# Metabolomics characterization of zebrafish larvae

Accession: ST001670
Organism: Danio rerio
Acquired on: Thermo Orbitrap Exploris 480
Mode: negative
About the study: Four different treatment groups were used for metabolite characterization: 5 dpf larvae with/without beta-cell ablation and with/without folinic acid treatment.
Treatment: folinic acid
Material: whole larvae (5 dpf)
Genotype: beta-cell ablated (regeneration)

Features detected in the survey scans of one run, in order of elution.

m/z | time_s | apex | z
329.055 | 238 | 1.0e5 | -
210.932 | 238 | 9.3e4 | -
195.044 | 238 | 9.0e4 | -
275.104 | 238 | 6.2e4 | -
182.862 | 238 | 5.8e4 | -
197.046 | 238 | 5.8e4 | -
85.004 | 239 | 6.0e5 | -
126.965 | 239 | 5.0e5 | -
112.999 | 239 | 1.5e5 | -
87.020 | 239 | 1.3e5 | -
502.271 | 239 | 9.3e4 | -
163.040 | 239 | 7.3e4 | -
176.859 | 239 | 6.3e4 | -
132.946 | 239 | 6.2e4 | -
258.054 | 239 | 5.8e5 | 1
137.036 | 239 | 3.0e5 | -
199.011 | 239 | 2.4e5 | -
180.067 | 239 | 1.5e5 | -
115.004 | 239 | 1.4e5 | -
205.035 | 239 | 1.2e5 | -
183.016 | 239 | 1.1e5 | -
251.081 | 239 | 1.1e5 | -
71.014 | 239 | 1.0e5 | -
168.037 | 239 | 8.7e4 | -
208.061 | 239 | 7.2e4 | -
233.030 | 240 | 3.8e5 | -
152.002 | 240 | 3.8e5 | -
356.099 | 240 | 3.5e5 | 1
138.067 | 240 | 1.6e5 | -
116.024 | 240 | 1.5e5 | -
373.078 | 240 | 1.5e5 | -
254.093 | 240 | 1.4e5 | -
461.114 | 240 | 1.2e5 | -
210.077 | 240 | 1.0e5 | -
328.045 | 240 | 9.1e4 | -
470.130 | 240 | 8.7e4 | -
352.013 | 240 | 7.3e4 | -
156.005 | 240 | 5.6e4 | -
275.055 | 240 | 5.5e4 | -
154.026 | 241 | 4.8e5 | -
